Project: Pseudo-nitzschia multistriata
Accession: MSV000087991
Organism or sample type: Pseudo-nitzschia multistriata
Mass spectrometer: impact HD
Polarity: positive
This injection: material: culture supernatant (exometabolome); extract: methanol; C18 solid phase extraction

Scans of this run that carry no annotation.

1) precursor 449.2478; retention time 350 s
strong (>30%): 369.2868
medium (5-30%): 370.2903 378.3056

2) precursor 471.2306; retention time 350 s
strong (>30%): 471.2303
medium (5-30%): 142.9049
weak (<5%): 144.9001 160.9193 193.0544 251.0273 307.0955 363.1596 391.2690 392.2717 468.4158 469.3074 469.3510 469.4133

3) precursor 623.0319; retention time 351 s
strong (>30%): 477.9843 540.0042 623.0321
medium (5-30%): 289.9287 331.9388 393.9614 413.9669 415.9661 455.9787 457.9736 475.9879 541.0073 558.0132
weak (<5%): 333.9392 351.9469 373.9543 559.0204 621.4201

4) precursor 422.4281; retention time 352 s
strong (>30%): 340.3445 422.4283
medium (5-30%): 341.3478

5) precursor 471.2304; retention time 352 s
strong (>30%): 471.2312
medium (5-30%): 142.9049
weak (<5%): 81.0234 123.0044 144.9013 160.9166 237.0881 251.0269 307.0916 347.2438 351.2785 363.1598 367.2711 391.2707 392.2831 468.4148 469.3082 469.4084

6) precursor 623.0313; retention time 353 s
strong (>30%): 540.0046 623.0322
medium (5-30%): 274.9140 331.9400 393.9622 395.9557 413.3138 413.9676 415.9656 455.9805 457.9776 475.9888 477.9834 541.0074 558.0162 621.4185
weak (<5%): 289.9278 351.9450

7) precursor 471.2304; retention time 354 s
strong (>30%): 471.2307
medium (5-30%): 142.9050 251.0288 307.0953 469.3051
weak (<5%): 95.0433 111.0771 121.0627 133.0517 160.9178 209.0504 363.1623 367.2703 391.2727 392.2685 468.3538 468.4158 469.4151

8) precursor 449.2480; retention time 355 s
strong (>30%): 369.2865
medium (5-30%): 370.2911 446.4299 447.2707 449.2439
weak (<5%): 109.0605 124.0518 371.2933 399.3895

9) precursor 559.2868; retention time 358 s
strong (>30%): 559.2861
medium (5-30%): 439.3310
weak (<5%): 123.0057 133.0563 142.9044 193.0594 239.0625 311.1293 337.1440 391.2672 413.3167 440.3365 471.2330 479.3234 557.2937 557.4252 557.4829

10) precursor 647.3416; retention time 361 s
strong (>30%): 647.3423
weak (<5%): 323.1356 329.1426 527.3888 528.3947 559.2839 567.3898 644.4995 645.5091

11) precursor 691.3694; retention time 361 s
strong (>30%): 691.3689
weak (<5%): 329.1431 501.3751 571.4119 572.4186 591.4426 603.3187 604.3243 689.5146

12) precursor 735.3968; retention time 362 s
strong (>30%): 735.3961
weak (<5%): 197.0521 202.1552 615.4427 633.4568 634.4648 635.4652 647.3414 648.3474 733.5604

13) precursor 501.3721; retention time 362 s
strong (>30%): 501.3727
medium (5-30%): 123.0054 253.1221 498.3752 499.3630 499.3979
weak (<5%): 137.0191 161.1025 163.0452 177.0576 193.0529 197.0504 237.0867 255.1031 271.1303 311.1640 498.2752 499.2443

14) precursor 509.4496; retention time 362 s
strong (>30%): 509.4477
medium (5-30%): 121.0641 122.0616 123.0029 123.0454 193.0547 195.0699 209.0509 235.1111 249.0880 251.1149 265.0857 313.2607 438.1610 506.4300 507.2348 507.3060 507.4643

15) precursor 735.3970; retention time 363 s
strong (>30%): 735.3973
weak (<5%): 615.4466 633.4568 635.4685 733.5360

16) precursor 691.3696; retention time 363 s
strong (>30%): 691.3689
weak (<5%): 571.4113 572.4186 589.4117 604.3168 688.4531 689.5184

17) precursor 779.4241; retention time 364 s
strong (>30%): 779.4238
weak (<5%): 118.0845 122.0578 184.0457 197.0538 659.4736 663.4515 677.4758 678.4882 679.4917 691.3735 692.3862 776.6103 777.5757

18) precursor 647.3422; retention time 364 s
strong (>30%): 647.3417
weak (<5%): 122.0642 179.0774 237.0849 265.0756 267.1024 267.2131 329.1378 335.2097 527.3886 528.3884 559.2925 567.3846 644.4844 644.5456 645.3493 645.4935 645.5452

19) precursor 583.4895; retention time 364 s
strong (>30%): 583.4902
medium (5-30%): 501.3722 502.3765
weak (<5%): 123.0065 137.0235 503.3720 581.3650 581.4738

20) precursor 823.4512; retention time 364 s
strong (>30%): 823.4507
weak (<5%): 123.0046 165.0792 195.0759 221.0910 279.1011 441.1958 459.2693 693.3701 703.4900 721.5129 722.5161 723.5190 735.3917 735.4385 736.3962 739.3925 821.5933

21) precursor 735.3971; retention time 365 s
strong (>30%): 735.3973
weak (<5%): 123.0049 265.0860 283.1004 295.1375 615.4441 616.4472 633.4525 634.4590 635.4619 647.3481 733.3952 733.5422

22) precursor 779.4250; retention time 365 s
strong (>30%): 779.4234
weak (<5%): 118.0844 123.0047 184.0436 211.0697 237.0871 369.1710 385.1732 421.2177 659.4728 677.4812 678.4895 679.4955 691.3824 692.3792 693.3763 776.5997 777.5772

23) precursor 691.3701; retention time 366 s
strong (>30%): 691.3691
weak (<5%): 123.0043 138.0277 237.0889 239.1042 309.1097 313.1533 327.1296 329.1520 337.1472 381.1767 518.2672 571.4142 572.4116 688.4962 688.5453 689.4255 689.5121

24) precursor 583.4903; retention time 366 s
strong (>30%): 583.4896
medium (5-30%): 501.3714 502.3743
weak (<5%): 108.0395 122.0588 130.1232 181.0528 195.0755 209.0546 251.1022 267.0996 293.1224 295.0993 503.3724 558.0248 560.2093 581.3609 581.4765

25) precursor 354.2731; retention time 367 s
strong (>30%): 103.0344
medium (5-30%): 81.0277 86.9994 101.0562 107.0308 119.0314 124.0510 149.1005 163.1029 175.1202 177.0578 193.0549 265.1242 267.1370 283.0995 295.1317 352.1721 352.2879

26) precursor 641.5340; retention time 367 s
strong (>30%): 641.5341
medium (5-30%): 639.4392 639.5104
weak (<5%): 123.0045 137.0227 179.0362 181.0535 197.0516 209.0525 211.0720 253.0862 267.1054 295.1360 323.1342 329.1425 337.1452 357.1376 639.3259

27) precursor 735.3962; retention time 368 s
strong (>30%): 735.3952
medium (5-30%): 733.5462
weak (<5%): 173.0480 197.0568 209.0490 236.1267 237.0887 277.1200 281.1205 309.1170 321.1521 369.1851 472.3553 507.3689 519.2594 615.4387 732.5504 733.3704

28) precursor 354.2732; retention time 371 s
strong (>30%): 103.0345
medium (5-30%): 86.9997 89.0160 123.0432 145.0670 163.1037 223.0687 237.0858
weak (<5%): 295.1340

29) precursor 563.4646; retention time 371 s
strong (>30%): 209.0924 237.0907
medium (5-30%): 153.0226 181.0214 191.0801 210.0960 219.0777 238.0931
weak (<5%): 111.0044

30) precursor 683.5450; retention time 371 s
strong (>30%): 683.5449
weak (<5%): 118.0854 123.0042 181.0562 209.0928 237.0910 256.2177 311.1313 329.1449 387.1874 495.2586 551.3259 552.3295 607.3845 681.3454 681.5146

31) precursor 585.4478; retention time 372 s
strong (>30%): 585.4474
medium (5-30%): 529.3820 583.4897
weak (<5%): 122.0601 123.0071 137.0228 181.0565 223.0711 251.1074 265.1206 279.1062 282.2607 283.2628 307.1367 329.1405 530.3810 580.9304 583.4306

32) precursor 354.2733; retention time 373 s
strong (>30%): 103.0350
medium (5-30%): 87.0005 89.0160 123.0073 163.1023 181.0565 209.0588 237.0889 267.1076 294.1239 295.1364
weak (<5%): 87.9782 101.0514 119.0317 121.0649 225.0897 352.1679

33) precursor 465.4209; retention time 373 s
strong (>30%): 465.4229
medium (5-30%): 463.2569
weak (<5%): 109.0640 123.0032 123.0438 123.0804 124.0486 193.0587 209.0557 237.0875 263.1016 297.2273 333.1614 363.1686 405.2523 407.2362 462.4107 463.4045

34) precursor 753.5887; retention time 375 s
strong (>30%): 753.5880
medium (5-30%): 751.5739
weak (<5%): 88.0685 123.0048 193.0614 197.0512 237.0909 275.1441 282.2344 323.1337 325.1511 341.1441 403.1774 409.1676 750.3979 750.5991 751.3986 751.4746

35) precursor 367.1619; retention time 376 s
strong (>30%): 179.0405 193.0583 209.0544 223.0710 237.0873 284.2762 285.2841 365.1433
medium (5-30%): 123.0059 124.0526 128.0160 179.0741 221.0917 239.0662 251.1036 307.1340 309.1128 365.1810

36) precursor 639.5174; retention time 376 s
strong (>30%): 639.5173
weak (<5%): 122.0595 123.0012 137.0225 193.0560 209.0526 251.1030 267.1102 309.1520 411.2950 637.4977 637.5487

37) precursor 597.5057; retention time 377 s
strong (>30%): 595.4908 597.5051
medium (5-30%): 122.0591 124.0496
weak (<5%): 123.0039 125.0561 137.0207 179.0377 181.0554 251.1011 279.1015 293.1208 323.1326 351.1654 515.3832 516.3919 595.3040 595.3801

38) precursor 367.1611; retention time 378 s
strong (>30%): 123.0060 137.0202 163.0462 209.0552 223.0730 235.1102 237.0890 284.2773 309.1157 309.1503 367.1612
medium (5-30%): 123.0433 124.0502 181.0592 279.1079 311.1703 365.1821 365.2183

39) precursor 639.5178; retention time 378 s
strong (>30%): 639.5176
weak (<5%): 122.0588 123.0036 124.0505 165.0845 166.0653 179.0382 181.0579 197.0512 211.0689 237.0871 309.1593 323.1320 329.1490 559.4163 637.3119 637.3794 637.4904

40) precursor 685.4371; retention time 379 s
strong (>30%): 685.4370
medium (5-30%): 413.2244 414.2246 549.3530 682.5314 683.5565
weak (<5%): 137.0223 197.0521 235.1073 237.0878 311.1234 369.1739 371.1553 397.1767 415.2202 550.3576 603.4478 683.4383

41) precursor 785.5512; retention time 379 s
strong (>30%): 122.0591 785.5486
medium (5-30%): 115.0734 123.0629 124.0511 251.1017 309.1503 395.1904 513.2801 551.3214 607.3913 649.4103 650.4196 651.4081 663.4634 783.6207
weak (<5%): 209.0550 514.2871

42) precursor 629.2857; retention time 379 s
strong (>30%): 629.2839
medium (5-30%): 181.0564 197.0526 209.0530 237.0887 341.1373 455.2425 549.3268 550.3307
weak (<5%): 123.0051 125.0588 137.0219 195.0722 251.1039 329.1463 353.1737 627.4412 627.5314

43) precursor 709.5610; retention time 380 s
strong (>30%): 709.5607
weak (<5%): 123.0036 181.0515 193.0572 195.0739 237.0885 251.1021 263.1078 278.1776 323.1287 353.1777 373.2265 495.2622 629.4382 663.4498 706.3868 707.3856 707.5471

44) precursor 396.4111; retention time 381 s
strong (>30%): 396.4108
medium (5-30%): 103.0347 142.9038 237.0887 394.3369
weak (<5%): 101.0553 116.0667 137.0270 181.0525 195.0729 197.0479 209.0499 211.0694 223.0730 309.1127 357.1360 394.2044 394.2590

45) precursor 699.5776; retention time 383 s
strong (>30%): 699.5769
weak (<5%): 123.0051 137.0240 177.0841 181.0540 209.0528 223.0704 237.0886 283.0977 283.2507 284.2474 295.1422 311.1357 323.1313 339.1171 365.1848 369.1739 697.5580

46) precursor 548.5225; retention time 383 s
strong (>30%): 89.0165 133.0507 195.0964
medium (5-30%): 90.0194 115.0366 123.0044 137.0237 137.0612 142.0896 151.0644 177.0807 181.0514 196.1030 197.0512 253.0841 545.4012 545.4546 546.4075

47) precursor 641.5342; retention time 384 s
strong (>30%): 641.5334
weak (<5%): 122.0586 137.0211 197.0526 209.0536 223.0717 237.0884 267.1041 559.5154 638.4937 639.4111 639.5157

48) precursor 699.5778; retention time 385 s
strong (>30%): 699.5763
medium (5-30%): 697.5634
weak (<5%): 89.0160 123.0047 137.0215 181.0543 197.0501 209.0535 223.0724 237.0896 295.1409 323.1351 329.1462 339.1596 341.1410 394.2721 696.5563 697.3480

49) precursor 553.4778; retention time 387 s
strong (>30%): 551.4619 553.4764
medium (5-30%): 550.6238 551.3511 551.6284
weak (<5%): 123.0034 137.0216 163.0410 177.0587 193.0556 209.0544 291.1373 295.1312 309.1508 351.1663 363.1639 512.3918 551.2734

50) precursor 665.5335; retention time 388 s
strong (>30%): 665.5338
medium (5-30%): 257.2068 303.2144 439.1969 495.2578 551.3279 607.3891
weak (<5%): 109.0611 123.0060 193.0945 304.2180 373.2302 383.1271 496.2617 497.2744 552.3297 663.4544 663.5180

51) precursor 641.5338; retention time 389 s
strong (>30%): 641.5319
medium (5-30%): 181.0556 237.0882 639.4117 639.5183
weak (<5%): 122.0623 123.0444 193.0553 223.0744 251.1091 253.0829 278.1734 279.1055 291.1431 323.1417 327.1284 441.3416 559.5024

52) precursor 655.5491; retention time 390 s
strong (>30%): 655.5496
weak (<5%): 195.0387 267.1002 283.1602 295.1360 311.1378 653.5383

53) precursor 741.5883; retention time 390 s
strong (>30%): 741.5873
weak (<5%): 123.0060 137.0225 193.0545 197.0553 253.0813 255.1010 267.1029 325.1101 363.1587 381.1826 385.1725 397.1747 439.1947 607.3838 663.4415 738.5972 739.6096

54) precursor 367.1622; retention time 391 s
strong (>30%): 121.0242 137.0220 179.0386 197.0507 209.0528 223.0688 237.0885 365.1845
medium (5-30%): 121.0622 123.0052 141.0585 160.0106 181.0527 193.0547 233.0603 293.1208 295.1041 365.1547

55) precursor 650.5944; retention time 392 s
strong (>30%): 89.0156 133.0506 283.1582
medium (5-30%): 123.0054 177.0823 195.0971 239.1301 255.2132 271.0983 283.2437 284.1623 295.1341 369.1793 647.5120
weak (<5%): 197.0531 237.0924 309.1568 329.1429

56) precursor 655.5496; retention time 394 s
strong (>30%): 653.5336 655.5486
medium (5-30%): 573.4317
weak (<5%): 574.4294

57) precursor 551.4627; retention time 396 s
strong (>30%): 551.4621
medium (5-30%): 123.0049 197.0486 549.3334
weak (<5%): 86.0513 109.0222 115.0387 137.0226 193.0937 209.0549 217.0800 223.0718 255.1012 271.0965 307.1006 321.1919 363.1637 549.4113

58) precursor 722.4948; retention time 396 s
strong (>30%): 495.2613 551.3262 607.3909 663.4559 685.4374
medium (5-30%): 439.1967 496.2647 552.3287 608.3955 664.4593 686.4417
weak (<5%): 553.3336 609.3967

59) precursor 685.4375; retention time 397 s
strong (>30%): 685.4373

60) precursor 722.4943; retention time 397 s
strong (>30%): 495.2611 551.3257 607.3906 663.4553 685.4368
medium (5-30%): 439.1951 496.2650 552.3297 608.3940 664.4587 686.4405
weak (<5%): 553.3323 609.3955

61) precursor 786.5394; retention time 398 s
strong (>30%): 122.0592 124.0501
medium (5-30%): 123.0619 495.2617 496.2634 551.3254 552.3298 607.3905 608.3926 663.4541 664.4585

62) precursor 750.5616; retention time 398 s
strong (>30%): 88.0682 551.3246 607.3887
medium (5-30%): 83.0161 86.0535 89.0708 495.2627 496.2650 552.3280 608.3944 663.4562
weak (<5%): 371.2186 664.4593

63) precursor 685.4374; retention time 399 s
strong (>30%): 685.4377

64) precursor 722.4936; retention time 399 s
strong (>30%): 495.2613 551.3258 607.3909 663.4552 685.4370
medium (5-30%): 439.1960 496.2646 552.3296 608.3938 664.4589 686.4409
weak (<5%): 609.3969

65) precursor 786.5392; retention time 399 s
strong (>30%): 122.0593 124.0500
medium (5-30%): 123.0620 495.2620 496.2662 551.3265 552.3301 607.3915 608.3931 663.4567 664.4573

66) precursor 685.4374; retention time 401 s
strong (>30%): 685.4371

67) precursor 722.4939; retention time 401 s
strong (>30%): 495.2612 551.3257 607.3907 685.4377
medium (5-30%): 439.1955 496.2643 552.3297 608.3937 663.4550 664.4594 686.4424
weak (<5%): 553.3329 609.3964

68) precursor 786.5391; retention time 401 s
strong (>30%): 122.0592 124.0501
medium (5-30%): 123.0613 495.2604 551.3268 552.3295 607.3909 608.3940 663.4529
weak (<5%): 496.2667 664.4606

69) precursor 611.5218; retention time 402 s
strong (>30%): 611.5215
medium (5-30%): 609.5084
weak (<5%): 123.0055 329.1399 609.3365

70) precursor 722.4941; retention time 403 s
strong (>30%): 495.2611 551.3259 607.3907 685.4381
medium (5-30%): 439.1971 496.2644 552.3288 608.3943 663.4538 664.4590 686.4406
weak (<5%): 553.3344

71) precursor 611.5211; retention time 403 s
strong (>30%): 609.5058 611.5212

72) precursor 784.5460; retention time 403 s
strong (>30%): 122.0592 124.0501
medium (5-30%): 123.0622 495.2628 551.3277 607.3878 663.4583
weak (<5%): 552.3327 608.3925

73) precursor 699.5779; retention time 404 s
strong (>30%): 699.5776
weak (<5%): 123.0056 197.0517 207.0716 237.0864 253.1207 267.1028 271.0986 313.1466 343.1559 697.5711

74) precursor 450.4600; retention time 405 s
strong (>30%): 368.3777 450.4605
medium (5-30%): 88.0315 369.3821
